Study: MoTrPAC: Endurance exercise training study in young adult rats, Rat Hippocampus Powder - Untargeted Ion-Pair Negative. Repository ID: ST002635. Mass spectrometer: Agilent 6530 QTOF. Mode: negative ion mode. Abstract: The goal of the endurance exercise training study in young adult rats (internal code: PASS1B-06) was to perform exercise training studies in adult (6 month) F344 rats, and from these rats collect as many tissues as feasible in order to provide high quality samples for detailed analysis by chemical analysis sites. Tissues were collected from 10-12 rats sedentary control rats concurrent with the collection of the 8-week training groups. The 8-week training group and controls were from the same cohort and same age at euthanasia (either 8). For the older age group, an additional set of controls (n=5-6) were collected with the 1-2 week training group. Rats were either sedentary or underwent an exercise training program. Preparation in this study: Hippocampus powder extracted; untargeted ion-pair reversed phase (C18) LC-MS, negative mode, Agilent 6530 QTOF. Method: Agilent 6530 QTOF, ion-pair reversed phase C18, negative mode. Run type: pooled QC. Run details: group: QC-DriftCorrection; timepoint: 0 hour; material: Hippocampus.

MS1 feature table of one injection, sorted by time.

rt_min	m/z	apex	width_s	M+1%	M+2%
15.40	421.236	2.1e3	4	-	-
15.40	339.229	1.8e3	5	-	-
15.40	680.416	1.8e3	6	-	-
15.40	1058.606	1.6e3	8	72	-
15.40	683.385	1.5e3	6	-	-
15.40	767.479	1.4e3	8	-	-
15.40	903.183	1.4e3	5	-	-
15.40	390.313	1.2e3	19	-	-
15.40	814.480	1.1e3	6	-	-
15.42	999.642	4.9e3	5	58	-
15.42	1163.647	4.2e3	7	63	-
15.42	859.558	3.1e3	6	53	-
15.42	648.249	2.9e3	6	43	-
15.42	1084.623	2.4e3	5	44	-
15.42	733.226	2.0e3	7	-	-
15.42	862.537	1.6e3	6	-	-
15.42	818.203	1.6e3	8	-	-
15.42	832.322	1.4e3	7	-	-
15.42	727.640	1.3e3	19	-	-
15.43	729.386	4.5e3	6	43	-
15.43	1189.662	4.5e3	4	63	-
15.43	1008.225	4.4e3	8	33	-
15.43	1101.709	3.5e3	4	57	-
15.43	631.495	3.4e3	5	-	-
15.43	747.343	3.3e3	7	45	-
15.43	744.368	2.9e3	8	33	-
15.43	750.318	2.8e3	5	-	-
15.43	506.322	2.7e3	5	-	-
15.43	815.536	2.6e3	7	47	-
15.43	566.354	2.0e3	7	-	-
15.43	552.332	1.9e3	13	-	-
15.43	1169.596	1.4e3	4	-	-
15.43	941.539	1.3e3	9	-	-
15.43	715.368	1.3e3	7	62	-
15.43	830.551	1.2e3	8	-	-
15.43	829.344	1.2e3	7	-	-
15.43	833.524	1.2e3	5	65	-
15.45	748.549	5.0e3	6	43	-
15.45	1093.202	4.2e3	7	32	-
15.45	529.425	3.6e3	6	42	-
15.45	630.377	2.4e3	8	58	-
15.45	856.565	2.2e3	5	-	-
15.45	502.201	2.0e3	7	-	-
15.45	771.509	2.0e3	6	54	-
15.45	423.173	1.4e3	6	-	-
15.45	696.385	1.2e3	6	-	-
15.45	818.511	1.2e3	5	-	-
15.45	904.569	1.2e3	13	-	-
15.45	611.425	1.1e3	4	-	-
15.45	435.251	1.0e3	8	-	-
15.45	457.401	1.0e3	4	-	-
15.47	511.304	5.1e3	5	35	-
15.47	420.198	4.4e3	7	24	-
15.47	417.224	4.4e3	6	30	-
15.47	933.558	3.2e3	5	55	-
15.47	507.441	2.8e3	6	44	-
15.47	821.434	2.7e3	5	62	-
15.47	633.351	2.7e3	7	-	-
15.47	1178.180	2.4e3	10	31	-
15.47	395.248	2.1e3	6	-	-
15.47	573.242	2.1e3	6	-	-
15.47	499.226	2.0e3	7	-	-
15.47	930.583	1.9e3	7	76	-
15.47	685.443	1.9e3	4	-	-
15.47	688.414	1.8e3	4	-	-
15.47	584.204	1.6e3	5	-	-
15.47	727.483	1.4e3	5	-	-
15.47	1019.539	1.0e3	5	-	-
15.48	984.153	4.7e3	5	39	-
15.48	497.189	3.8e3	4	-	-
15.48	576.217	3.1e3	4	-	-
15.48	678.399	2.4e3	7	-	-
15.48	907.542	2.4e3	5	46	-
15.48	762.432	2.2e3	4	-	-
15.48	582.165	1.3e3	4	-	-
15.48	509.145	1.2e3	5	-	-
15.48	505.175	1.2e3	7	-	-
15.50	681.371	2.4e3	5	-	-
15.50	494.327	1.6e3	11	-	-
15.50	984.997	1.1e3	94	-	-
15.52	681.324	4.8e3	5	42	-
15.52	769.276	3.9e3	6	41	-
15.52	939.230	2.9e3	4	-	-
15.52	854.255	2.8e3	5	-	-
15.52	608.324	2.5e3	4	-	-
15.52	472.004	2.3e3	8	-	-
15.52	725.322	2.2e3	6	54	-
15.52	241.217	1.8e3	5	-	-
15.52	1024.207	1.6e3	4	-	-
15.52	1109.184	1.6e3	4	-	-
15.52	439.275	1.4e3	4	-	-
15.52	602.341	1.3e3	11	-	-
15.53	579.440	4.7e3	5	48	-
15.53	654.364	2.3e3	5	-	-
15.53	743.447	1.9e3	8	-	-
15.53	738.430	1.9e3	4	56	-
15.53	606.239	1.9e3	6	-	-
15.53	736.404	1.6e3	8	-	-
15.53	776.194	1.5e3	6	-	-
15.53	707.391	1.4e3	11	-	-
15.53	592.364	1.1e3	7	-	-
15.55	521.261	4.9e3	7	-	-
15.55	447.308	3.8e3	4	-	-
15.55	691.217	2.4e3	4	-	-
15.55	518.288	2.3e3	6	-	-
15.55	925.541	2.2e3	4	83	-
15.55	909.558	2.0e3	6	56	-
15.55	537.321	1.8e3	6	-	-
15.55	483.300	1.7e3	6	-	-
15.55	395.259	1.0e3	11	-	-
15.55	643.238	1.0e3	6	-	-
15.57	558.260	4.0e3	5	-	-
15.57	762.506	3.8e3	5	39	-
15.57	558.166	2.9e3	8	34	-
15.57	557.394	2.2e3	5	41	-
15.57	880.568	1.8e3	5	57	-
15.57	719.196	1.7e3	5	-	-
15.57	726.393	1.7e3	7	-	-
15.57	946.148	1.6e3	5	-	-
15.57	799.500	1.6e3	5	-	-
15.57	861.172	1.4e3	4	-	-
15.57	713.249	1.3e3	5	-	-
15.57	704.404	1.1e3	8	-	-
15.57	844.505	1.1e3	4	-	-
15.58	555.191	5.1e3	7	32	-
15.58	1037.681	4.7e3	4	72	32
15.58	1040.656	4.6e3	5	70	-
15.58	799.412	4.3e3	7	52	-
15.58	634.221	4.2e3	6	29	-
15.58	793.461	3.9e3	6	40	-
15.58	637.194	3.6e3	7	-	-
15.58	640.169	2.7e3	5	-	-
15.58	716.229	2.4e3	7	-	-
15.58	881.415	2.3e3	4	49	-
15.58	1122.655	1.7e3	4	-	-
15.58	643.143	1.6e3	5	-	-
15.58	883.541	1.6e3	7	-	-
15.58	966.392	1.4e3	5	-	-
15.58	847.485	1.2e3	4	-	-
15.58	1125.637	1.2e3	4	-	-
15.58	884.390	1.1e3	5	-	-
15.58	593.489	1.0e3	6	-	-
15.58	1150.800	1.0e3	4	-	-
15.60	631.252	4.0e3	6	-	-
15.60	782.569	2.8e3	5	63	-
15.60	538.350	2.6e3	6	-	-
15.60	602.515	2.0e3	4	-	-
15.60	878.441	1.6e3	4	-	-
15.60	371.221	1.6e3	5	-	-
15.60	801.211	1.5e3	4	-	-
15.60	725.145	1.1e3	6	-	-
15.62	511.305	4.9e3	5	30	-
15.62	546.285	3.7e3	4	-	-
15.62	609.277	3.0e3	5	-	-
15.62	812.582	2.3e3	5	-	-
15.62	541.326	2.2e3	8	-	-
15.62	457.316	1.6e3	6	-	-
15.62	972.867	1.5e3	6	-	-
15.62	971.865	1.5e3	7	-	-
15.62	407.259	1.4e3	4	-	-
15.62	912.490	1.2e3	39	-	-
15.62	637.387	1.1e3	15	-	-
15.62	682.394	1.1e3	5	-	-
15.63	690.432	4.8e3	4	56	-
15.63	494.299	3.5e3	46	-	-
15.63	873.506	3.1e3	4	49	-
15.63	870.529	2.0e3	4	-	-
15.63	723.375	1.7e3	9	-	-
15.63	520.312	1.6e3	5	-	-
15.63	606.375	1.6e3	10	47	-
15.63	609.354	1.4e3	5	-	-
15.63	824.475	1.0e3	16	-	-
15.65	687.460	5.2e3	4	50	16
15.65	947.584	3.6e3	5	61	-
15.65	130.944	3.3e3	10	-	-
15.65	589.390	2.0e3	15	-	-
15.65	1117.544	1.8e3	6	70	-
15.65	466.297	1.6e3	8	-	-
15.65	799.239	1.6e3	6	-	-
15.65	772.433	1.4e3	4	-	-
15.65	793.283	1.4e3	5	-	-
15.65	352.245	1.3e3	14	-	-
15.65	869.561	1.3e3	8	-	-
15.65	594.339	1.2e3	8	-	-
15.65	538.421	1.2e3	4	-	-
15.65	921.510	1.1e3	17	-	-
15.65	377.190	1.0e3	26	-	-
15.67	972.165	5.1e3	9	34	-
15.67	629.281	5.1e3	7	19	-
15.67	925.606	4.8e3	5	52	-
15.67	626.306	4.4e3	6	28	-
15.67	774.563	3.5e3	6	55	-
15.67	800.582	3.4e3	5	53	-
15.67	1057.142	3.2e3	9	-	-
15.67	846.521	3.1e3	5	58	-
15.67	711.282	3.1e3	6	31	-
15.67	1142.118	2.9e3	9	-	-
15.67	595.320	2.8e3	5	-	-
15.67	1032.565	2.5e3	6	70	-
15.67	714.258	2.3e3	7	-	-
